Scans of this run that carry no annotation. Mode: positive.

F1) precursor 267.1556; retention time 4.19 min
strong (>30%): 267.1569
medium (5-30%): 149.0912 149.1380 167.1398 207.1001 223.1381 233.1584 249.1529 265.1377 265.1750

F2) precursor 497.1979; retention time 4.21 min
strong (>30%): 259.0942 261.1092 497.1983
medium (5-30%): 117.0712 233.0795 260.0976 262.1158 338.1040 495.2191 495.2806

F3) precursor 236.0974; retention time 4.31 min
strong (>30%): 105.0340 163.0752
medium (5-30%): 106.0367 117.0880 123.0507 177.0993 216.1230 217.0827 234.0771 236.0989

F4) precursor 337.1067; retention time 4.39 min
strong (>30%): 337.1048
medium (5-30%): 175.1093 335.1844
weak (<5%): 191.0715 246.2359 253.0112 257.9782 264.1134 292.1857 305.1714

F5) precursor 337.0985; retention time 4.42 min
strong (>30%): 337.1035
medium (5-30%): 151.0362 209.1537 335.1810
weak (<5%): 113.1010 155.1055 258.1315 297.0794 305.6767 311.0426

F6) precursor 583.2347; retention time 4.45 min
strong (>30%): 583.2325
medium (5-30%): 143.0864 155.0831 267.1558 302.2674 379.2456 580.3521 581.2951 581.3117 581.3615

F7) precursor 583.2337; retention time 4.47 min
strong (>30%): 583.2377
medium (5-30%): 109.0661 143.0845 267.1516 337.1119 371.1778 415.4467 563.3433 581.2848 581.3570

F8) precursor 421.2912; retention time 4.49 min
strong (>30%): 261.1082 419.2760 421.2895
medium (5-30%): 123.0406 141.1312 207.0972 207.1344 305.1868 402.1060 419.2319

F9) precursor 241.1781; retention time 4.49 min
strong (>30%): 105.0328 163.0733
medium (5-30%): 113.0947 151.0689 151.1129 164.0783 181.1564 207.1430 223.1156 224.1758

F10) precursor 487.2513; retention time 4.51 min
strong (>30%): 145.0639 227.1270 245.1358 299.1471 365.1993 469.2411 470.2448
medium (5-30%): 147.0466 261.1064 471.2430

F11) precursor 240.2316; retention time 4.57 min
strong (>30%): 105.0331 163.0748 240.2296
medium (5-30%): 101.0223 117.0873 123.0406 163.1097 164.0770 214.1051 223.1705

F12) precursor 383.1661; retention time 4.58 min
strong (>30%): 323.1431 383.1668
medium (5-30%): 91.0521 179.1152 183.0963 185.1168 222.0891 294.2115 380.2921 381.1808

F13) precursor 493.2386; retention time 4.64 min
strong (>30%): 493.2391
medium (5-30%): 119.0813 261.1107 273.1707 307.1593 431.1617 446.8110 490.2753 491.2555 491.2936

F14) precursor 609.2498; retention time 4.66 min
strong (>30%): 267.1580 609.2534
medium (5-30%): 105.0656 143.0831 189.0869 337.1068 365.1377 606.3784 607.3133 607.4067

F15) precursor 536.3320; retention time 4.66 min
strong (>30%): 184.0724 518.3243 519.3308
medium (5-30%): 104.1067 124.9986 267.1580 419.2305 533.3106 534.3094 536.3261

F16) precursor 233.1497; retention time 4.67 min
strong (>30%): 233.1504
medium (5-30%): 105.0307 109.0321 115.0758 146.9601 160.1196 170.0917 207.0570 211.1104 215.1215

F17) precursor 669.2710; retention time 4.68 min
strong (>30%): 669.2719
medium (5-30%): 143.0832 161.0922 163.1070 169.0977 171.1123 239.1557 365.1389 430.1932 667.3185

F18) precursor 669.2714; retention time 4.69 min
strong (>30%): 669.2727
medium (5-30%): 115.0537 128.0616 143.0838 157.1126 227.1369 365.1349 581.3613 609.2410 667.3666

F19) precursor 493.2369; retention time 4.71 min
strong (>30%): 493.2383
medium (5-30%): 183.0560 193.1164 215.1860 267.1564 304.2813 315.1590 317.2165 477.3212 491.2994

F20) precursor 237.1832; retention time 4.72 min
strong (>30%): 105.0337 163.0740
medium (5-30%): 111.0427 127.1085 151.1109 156.1175 164.0781 179.1019 209.1194 237.1839

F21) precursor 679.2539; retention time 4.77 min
strong (>30%): 337.1050 365.1362
medium (5-30%): 148.0832 213.1609 275.1584 338.1064 352.2045 352.7139 366.1360 677.3865

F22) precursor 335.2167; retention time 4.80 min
strong (>30%): 335.2181
medium (5-30%): 149.0592 333.2035
weak (<5%): 105.0339 139.1119 150.0614 233.0917 265.0156 291.1671 333.1624

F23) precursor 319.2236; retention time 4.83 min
strong (>30%): 319.2216
medium (5-30%): 105.0318 137.0887 147.1121 175.0856 178.1266 204.1409 241.1122 304.2255 317.2073

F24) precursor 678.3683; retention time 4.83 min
strong (>30%): 335.2195 337.1057 365.1328
medium (5-30%): 163.0738 319.2235 336.2193 337.2200 338.1032 343.1572 366.1384

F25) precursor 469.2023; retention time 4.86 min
strong (>30%): 469.2035
medium (5-30%): 91.0566 119.0863 147.1178 261.1072 409.1822 410.1857 415.2321 435.2742 437.2958

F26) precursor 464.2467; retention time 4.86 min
strong (>30%): 147.1162 148.1199 387.1998
medium (5-30%): 105.0679 119.0851 199.1496 207.1379 296.1412 327.1817 388.2020

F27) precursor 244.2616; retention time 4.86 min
strong (>30%): 244.2628
medium (5-30%): 107.0854 130.9621 137.0607 154.0574 155.0683 208.1428 211.1337 226.1208 228.0412

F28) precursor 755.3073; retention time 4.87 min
strong (>30%): 755.3087
medium (5-30%): 195.1143 253.1592 289.1724 335.1632 413.9124 463.2612 506.7859 752.4376 753.3865

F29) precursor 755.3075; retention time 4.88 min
strong (>30%): 755.3078
medium (5-30%): 105.0685 117.0679 147.0797 155.0832 195.1206 253.1566 695.2805 736.3890 753.4265

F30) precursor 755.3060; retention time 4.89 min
strong (>30%): 755.3078
medium (5-30%): 129.0682 169.1028 195.1075 253.1559 271.1746 314.1888 365.1325 395.1801 455.1998

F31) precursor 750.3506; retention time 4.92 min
strong (>30%): 117.0675 129.0677 167.0811 207.1164 431.2155 433.2175 553.2709 613.2848 614.2805 673.3028

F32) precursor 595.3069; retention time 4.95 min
strong (>30%): 595.3073
medium (5-30%): 133.1020 153.0969 239.1312 335.1771 337.1069 349.1977 355.2535 592.3254 593.3335

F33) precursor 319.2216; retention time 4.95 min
strong (>30%): 319.2230
medium (5-30%): 91.0540 118.0617 125.1289 173.1338 210.1180 223.1738 226.1208 240.1345 281.2647

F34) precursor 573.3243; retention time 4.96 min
strong (>30%): 261.1098 337.1033 413.2132
medium (5-30%): 245.1351 365.1359 385.2149 387.2375 537.3336 556.3234 573.3323

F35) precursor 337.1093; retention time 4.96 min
strong (>30%): 275.1604 335.2193
medium (5-30%): 91.0554 164.1371 171.0266 200.1131 201.1551 213.1665 234.0914 245.0176

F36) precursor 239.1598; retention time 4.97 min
strong (>30%): 105.0326 163.0744 239.1608
medium (5-30%): 164.0770 165.0887 237.1397
weak (<5%): 216.0588 217.1033 220.0898 221.1529

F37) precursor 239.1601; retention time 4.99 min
strong (>30%): 105.0328 163.0749 239.1592
medium (5-30%): 137.0631 151.1091 163.0234 164.0778 165.0886 219.1793 237.1399

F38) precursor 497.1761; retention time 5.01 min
strong (>30%): 261.1092 497.1762
medium (5-30%): 147.0759 155.1054 262.1111 301.2539 381.0986 427.2898 479.2990 494.2703

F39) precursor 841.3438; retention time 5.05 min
strong (>30%): 841.3472
medium (5-30%): 105.0701 131.0841 139.0745 221.1340 279.1716 280.1729 481.2128 482.2287 839.3267

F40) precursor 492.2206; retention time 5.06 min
strong (>30%): 117.0906 149.0582 193.0840 341.1011
medium (5-30%): 105.0322 106.0378 149.0202 163.0745 193.0495 342.1104

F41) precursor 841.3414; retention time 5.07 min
strong (>30%): 841.3443
medium (5-30%): 141.0658 175.1120 183.1134 199.1089 221.1316 222.1372 279.1706 340.1989 421.1950

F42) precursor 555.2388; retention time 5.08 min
strong (>30%): 555.2391
medium (5-30%): 131.0874 133.1004 227.1262 495.2144 553.3044
weak (<5%): 105.0685 173.1282 293.2054 539.3571

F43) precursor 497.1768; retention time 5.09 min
strong (>30%): 497.1780
medium (5-30%): 133.0935 261.1065 295.1860
weak (<5%): 129.0512 183.1018 221.1262 444.2969 465.3220 489.2174

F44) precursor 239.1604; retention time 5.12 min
strong (>30%): 105.0330 163.0747 239.1597
medium (5-30%): 106.0354 109.0988 117.0917 125.0946 164.0764 168.0549 221.1855

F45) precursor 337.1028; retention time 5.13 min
strong (>30%): 337.1042
medium (5-30%): 335.1796 335.2183
weak (<5%): 157.1053 185.0087 185.0574 210.1154 275.1673 316.1727 319.2321

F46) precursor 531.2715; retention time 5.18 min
strong (>30%): 119.0845
medium (5-30%): 105.0685 111.0448 120.0871 133.0625 135.0803 261.1107 263.1307 397.1966 415.2129

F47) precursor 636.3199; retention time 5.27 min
strong (>30%): 259.1695 319.1917 559.2731
medium (5-30%): 129.0683 131.0834 199.1466 320.1929 321.1111 499.2449 636.3292

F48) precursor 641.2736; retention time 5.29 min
strong (>30%): 641.2752
medium (5-30%): 132.0923 157.1005 199.1488 335.2183 365.1340 561.2745 639.3477
weak (<5%): 331.1836 332.1866

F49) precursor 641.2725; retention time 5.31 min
strong (>30%): 641.2766
medium (5-30%): 105.0694 129.0683 143.0845 145.0960 199.1516 223.1294 283.2798 300.2905 639.3549

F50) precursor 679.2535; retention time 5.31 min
strong (>30%): 337.1051 365.1367 366.1379
medium (5-30%): 282.2787 307.2223 331.1874 335.2238 338.1060 351.2129 677.3140

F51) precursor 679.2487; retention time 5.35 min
strong (>30%): 337.1043 365.1349
medium (5-30%): 163.0686 338.1064 366.1399
weak (<5%): 149.0580 339.1121 365.1863 365.2225 366.1969

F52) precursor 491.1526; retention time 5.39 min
strong (>30%): 334.0955
medium (5-30%): 105.0330 149.0590 335.0976 371.0790 475.1046
weak (<5%): 179.0006 249.0425 267.0534 476.1094

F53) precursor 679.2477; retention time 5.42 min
strong (>30%): 337.1033 365.1356
medium (5-30%): 338.1086 366.1374 367.1445
weak (<5%): 261.1107 411.2189 454.3270 676.4144 677.3790

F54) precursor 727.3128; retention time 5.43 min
strong (>30%): 411.2350 727.3149
medium (5-30%): 142.0786 157.0992 169.0976 187.1074 225.1621 337.1055 412.2342 709.4064

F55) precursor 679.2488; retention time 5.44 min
strong (>30%): 337.1027 365.1345 366.1360
medium (5-30%): 338.1065 367.1422
weak (<5%): 153.0497 217.1529 355.2083 676.3698 676.4471

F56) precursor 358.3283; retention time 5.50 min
strong (>30%): 163.0743
medium (5-30%): 105.0332 164.0777
weak (<5%): 109.1008 158.1585 282.2399 292.2993 321.2600 322.2993 340.3236

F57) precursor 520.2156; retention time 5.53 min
strong (>30%): 149.0594 293.1010
medium (5-30%): 105.0332 150.0624 163.0728 193.0834 294.1048 337.1245 360.2764 517.3290

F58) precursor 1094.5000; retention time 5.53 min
strong (>30%): 155.0849 537.2924 919.4001 1094.4968
medium (5-30%): 181.1026 218.1091 260.1478 417.2421 609.3315 859.3600

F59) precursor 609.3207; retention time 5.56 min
strong (>30%): 609.3235
medium (5-30%): 229.1467 249.1427 267.1553 337.1070 338.1062 365.1385 416.2292 577.3619 607.3383

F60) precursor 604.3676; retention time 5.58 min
strong (>30%): 365.1344 366.1422
medium (5-30%): 203.1395 227.1260 261.1072 399.2322 551.3188 569.3370 571.3377 587.3436

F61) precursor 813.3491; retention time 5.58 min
strong (>30%): 813.3502
medium (5-30%): 195.1156 251.1769
weak (<5%): 119.0838 197.1306 311.1953 312.2012 453.2232 513.2457 811.3348

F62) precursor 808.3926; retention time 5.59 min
strong (>30%): 251.1787 431.2409 491.2645 731.3459 732.3522 808.3968
medium (5-30%): 143.0848 155.0877 167.0859 439.2451

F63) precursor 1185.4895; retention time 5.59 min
strong (>30%): 945.4108 1185.4934
medium (5-30%): 229.1043 825.3676 885.3961 1005.4281 1006.4311 1065.4424 1125.4701 1126.4823

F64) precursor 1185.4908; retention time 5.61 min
strong (>30%): 1185.4941
medium (5-30%): 503.2846 765.3459 766.3464 885.3900 945.4065 1005.4254 1065.4565 1066.4606 1125.4767

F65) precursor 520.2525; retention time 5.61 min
strong (>30%): 105.0326 117.0905 163.0738 221.1155
medium (5-30%): 118.0962 149.0266 184.0730 207.0677 265.1061 517.3161

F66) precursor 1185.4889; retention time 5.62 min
strong (>30%): 1185.4950
medium (5-30%): 383.2354 443.2554 765.3473 825.3711 885.3885 945.4100 1005.4280 1065.4469 1125.4761

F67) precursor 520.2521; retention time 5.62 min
strong (>30%): 117.0912 163.0746
medium (5-30%): 105.0346 164.0741 221.1178 369.1279 503.2181 504.2306 517.2634 518.2993

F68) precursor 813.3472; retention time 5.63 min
strong (>30%): 813.3542
medium (5-30%): 91.0531 129.0699 155.0832 167.1076 251.1804 513.2368 573.2703 732.3250 811.4338

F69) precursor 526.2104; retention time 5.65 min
strong (>30%): 143.1096 475.3804 526.2122
medium (5-30%): 93.0683 251.2087 295.1884 366.2163 473.3803 491.3662 493.3923

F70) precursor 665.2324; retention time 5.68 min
strong (>30%): 337.1049 351.1198
medium (5-30%): 243.1171 338.1079 351.1725 352.1184 353.0764 353.1152 591.3577 662.3906

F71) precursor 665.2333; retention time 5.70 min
strong (>30%): 337.1041 351.1201 352.1218
medium (5-30%): 338.1080 663.3364
weak (<5%): 211.1512 353.1194 365.1300 528.1957 528.7304

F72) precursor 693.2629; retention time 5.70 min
strong (>30%): 351.1193 365.1357
medium (5-30%): 163.0752 352.1248 366.1364 381.1192 657.4456
weak (<5%): 103.0507 367.0931 367.1400

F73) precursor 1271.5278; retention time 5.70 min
strong (>30%): 1151.4899 1271.5308
medium (5-30%): 911.4117 971.4269 1031.4482 1032.4574 1091.4614 1152.4902 1211.5181 1212.5222

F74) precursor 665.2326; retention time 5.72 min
strong (>30%): 337.1034 351.1173
medium (5-30%): 116.0634 338.1058 339.0992 349.1754 352.1273 365.1309 663.3260 663.3981

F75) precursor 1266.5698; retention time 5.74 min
strong (>30%): 183.1160 1031.4333 1091.4705 1151.4805 1266.5762
medium (5-30%): 119.0857 181.0996 243.1195 273.1664 1211.5131

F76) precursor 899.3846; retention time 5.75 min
strong (>30%): 899.3857
medium (5-30%): 167.0837 179.0795 210.1386 223.1369 277.1934 337.2142 539.2582 818.3919 896.4316

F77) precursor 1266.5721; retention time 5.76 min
strong (>30%): 529.2985 589.3251 851.3839 971.4359 1031.4399 1091.4567 1151.4822 1211.5037 1266.5750
medium (5-30%): 247.1503

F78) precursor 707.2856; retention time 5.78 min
strong (>30%): 365.1346 366.1346
medium (5-30%): 119.0857 157.1051 213.0418 366.2647 367.1450 373.2492 396.2829 495.2869

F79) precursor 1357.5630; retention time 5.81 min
strong (>30%): 1357.5604
medium (5-30%): 495.2996 1059.4742 1118.4902 1177.5020 1237.5238 1238.5256 1297.5454 1298.5480 1299.5470

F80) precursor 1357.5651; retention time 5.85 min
strong (>30%): 1357.5676
medium (5-30%): 997.4478 1057.4584 1177.5050 1178.4998 1179.5310 1237.5319 1238.5347 1297.5315 1298.5521

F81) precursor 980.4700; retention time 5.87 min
strong (>30%): 93.0714 105.0675 303.2096 363.2326 903.4250 904.4291 980.4706
medium (5-30%): 181.1043 304.2143 543.2885

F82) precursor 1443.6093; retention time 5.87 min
strong (>30%): 1443.5922
medium (5-30%): 1263.5133 1323.5813 1324.5706 1325.5267 1357.5691 1383.5911 1384.5828 1385.5739 1440.6365

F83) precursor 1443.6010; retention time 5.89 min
strong (>30%): 1383.5840 1443.6047
medium (5-30%): 269.1289 335.1862 1323.5547 1324.5645 1325.5590 1326.5427 1384.5842 1386.6223

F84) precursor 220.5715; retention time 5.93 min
strong (>30%): 105.0332 197.0104 209.0653
medium (5-30%): 106.0346 111.0845 117.0004 150.9804 160.9924 215.0238 218.0707

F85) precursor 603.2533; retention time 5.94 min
strong (>30%): 261.1079 262.1106 365.1366 366.1407
medium (5-30%): 171.0967 227.1277 338.1127 343.0355 413.6898 601.3696

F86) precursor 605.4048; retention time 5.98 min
strong (>30%): 261.1087 365.1342 605.4036
medium (5-30%): 193.1245 265.1452 267.1618 337.0992 366.1375 367.1401 603.3918

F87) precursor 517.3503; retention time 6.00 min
strong (>30%): 511.3087 515.3691 517.3478
medium (5-30%): 233.1917 357.2247 452.7797 486.8192 508.8394 509.3435 509.8465

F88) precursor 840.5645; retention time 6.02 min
strong (>30%): 840.5678
medium (5-30%): 107.0463 163.1071 177.1241 233.1875 823.5397 824.5427
weak (<5%): 117.0937 125.0963 445.7651

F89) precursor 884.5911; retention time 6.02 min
strong (>30%): 884.5945
medium (5-30%): 181.0921 182.0780 233.1903 245.1496 295.1615 446.7563 575.3477 722.2909 867.5536

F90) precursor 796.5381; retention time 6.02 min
strong (>30%): 796.5414
medium (5-30%): 121.0649 147.0793 233.1903 779.5097 791.9842
weak (<5%): 105.0705 133.1014 188.1178 363.2193

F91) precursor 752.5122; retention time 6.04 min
strong (>30%): 752.5166
medium (5-30%): 131.0896 140.1222 163.1098 223.1264 233.1937 302.1935 362.1330 411.1059 735.4819

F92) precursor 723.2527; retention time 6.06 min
strong (>30%): 381.1091
medium (5-30%): 382.1113 383.1073
weak (<5%): 195.1023 233.1373 378.1858 379.2382 383.1703 384.1096 703.3877

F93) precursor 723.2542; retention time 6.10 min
strong (>30%): 381.1097
medium (5-30%): 365.1363 379.1470 382.1138 383.1091
weak (<5%): 148.0806 296.1856 378.6960 379.2086 506.7678

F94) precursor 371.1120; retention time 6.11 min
strong (>30%): 105.0331 163.0750 371.1121
medium (5-30%): 106.0361 164.0769 253.0154 309.0973 310.0923 368.1404 369.1178

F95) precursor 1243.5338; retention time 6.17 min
strong (>30%): 1123.4930 1243.5311
medium (5-30%): 561.3208 621.3473 884.4060 943.4157 944.4519 1063.4790 1183.4985 1184.5338

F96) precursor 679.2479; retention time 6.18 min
strong (>30%): 337.1028 365.1342
medium (5-30%): 338.1055 366.1367 367.1418
weak (<5%): 151.1103 243.0949 335.2318 337.2051 677.4128

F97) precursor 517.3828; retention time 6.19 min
strong (>30%): 517.3870
medium (5-30%): 107.0859 183.0988 193.1602 269.1353 310.6849 317.1748 372.2432 481.3517 515.3728

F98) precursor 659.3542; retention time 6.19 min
strong (>30%): 365.1352
medium (5-30%): 317.2049 366.1372 367.1441 641.4388
weak (<5%): 91.0596 183.1176 410.3120 449.3021 656.4214

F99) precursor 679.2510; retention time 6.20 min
strong (>30%): 337.1033 365.1342
medium (5-30%): 338.1062 366.1381
weak (<5%): 163.0750 295.2317 319.1944 337.2066 367.1348 677.3950

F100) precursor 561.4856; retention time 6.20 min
strong (>30%): 561.4883
medium (5-30%): 107.0833 121.1033 145.0958 279.2350 287.2114 295.0883 296.1308 532.2374 559.3271

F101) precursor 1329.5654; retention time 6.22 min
strong (>30%): 1329.5710
medium (5-30%): 707.3852 1089.4828 1090.4851 1149.4896 1150.5260 1209.5449 1210.5308 1269.5486 1270.5654

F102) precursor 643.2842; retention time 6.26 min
strong (>30%): 365.1368
medium (5-30%): 366.1384
weak (<5%): 99.0457 147.1121 169.1183 239.1405 301.1367 342.0642 367.1447 483.2288

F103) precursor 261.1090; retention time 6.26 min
strong (>30%): 261.1087
medium (5-30%): 113.0228 133.1026 143.1007 149.1301 155.1073 196.0781 209.1500 219.0586 259.0951

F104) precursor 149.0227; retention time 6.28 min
strong (>30%): 149.0228
medium (5-30%): 105.0327 121.0284
weak (<5%): 93.0320 106.0367 122.0305 126.0403

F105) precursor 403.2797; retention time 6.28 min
strong (>30%): 403.2805
medium (5-30%): 105.0326 107.0532 141.1289 149.0577 163.0750 280.2361 374.1179 381.1765 401.2731

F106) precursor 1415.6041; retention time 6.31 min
strong (>30%): 1415.6089
medium (5-30%): 196.1115 359.1989 1236.5426 1295.5715 1296.5682 1355.5839 1356.5894 1358.6097 1412.6931

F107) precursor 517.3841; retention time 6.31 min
strong (>30%): 515.3713 517.3848
medium (5-30%): 182.1987 203.9960 223.1529 372.1436 377.2466 414.7743 481.3515 497.3462

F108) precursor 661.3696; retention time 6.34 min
strong (>30%): 365.1361
medium (5-30%): 149.1292 337.1049 366.1390
weak (<5%): 128.0614 139.1142 171.0992 232.1308 323.1568 510.5385

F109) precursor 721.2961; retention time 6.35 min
strong (>30%): 365.1328 379.1500
medium (5-30%): 227.1324 366.1411 380.1544 381.1091 411.6825 701.7394 718.5282 719.4540

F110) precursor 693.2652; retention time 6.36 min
strong (>30%): 337.1040 338.1060 379.1515 380.1519
medium (5-30%): 159.1175 163.1071 381.1054 381.1604 504.5950 529.9145

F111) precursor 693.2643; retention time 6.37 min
strong (>30%): 379.1491 380.1561
medium (5-30%): 241.1338 324.8069 337.1037 353.1979 365.1338 381.1062 381.1449 690.4883

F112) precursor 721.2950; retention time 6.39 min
strong (>30%): 365.1323 379.1507 380.1539
medium (5-30%): 105.0705 119.0867 147.0810 366.1330 705.4891 706.4845 718.4677

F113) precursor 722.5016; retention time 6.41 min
strong (>30%): 365.1312 379.1496 380.1548 722.5012
medium (5-30%): 163.1121 291.2265 366.1333 381.1541 705.4722 719.4329

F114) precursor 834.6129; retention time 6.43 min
strong (>30%): 834.6117
medium (5-30%): 105.0673 129.0702 379.1534 424.9013 672.7985 799.5067 817.6100 818.6035 832.5992

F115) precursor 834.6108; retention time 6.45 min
strong (>30%): 834.6190
medium (5-30%): 133.0877 298.1768 440.7088 514.2336 797.3476 817.5777 818.5936 832.5158 832.6003

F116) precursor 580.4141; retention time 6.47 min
strong (>30%): 149.0580 163.0750 341.0988 580.4146
medium (5-30%): 105.0334 193.0849 221.1162 337.1005 571.8969 578.3665

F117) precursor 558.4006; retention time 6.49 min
strong (>30%): 558.4031
medium (5-30%): 163.0726 177.1130 261.1053 521.3397 527.8769 549.8930 550.3881 552.3700 556.3486

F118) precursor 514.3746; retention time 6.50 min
strong (>30%): 505.8613 508.3374 514.3754
medium (5-30%): 133.0869 257.2443 506.3612 506.8669 508.8480 512.3287 512.8340

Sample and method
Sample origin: Homo sapiens
Instrument: maXis
Study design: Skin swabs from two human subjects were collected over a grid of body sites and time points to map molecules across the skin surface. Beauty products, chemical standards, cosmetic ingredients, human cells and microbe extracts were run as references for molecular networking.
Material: skin swab
Project: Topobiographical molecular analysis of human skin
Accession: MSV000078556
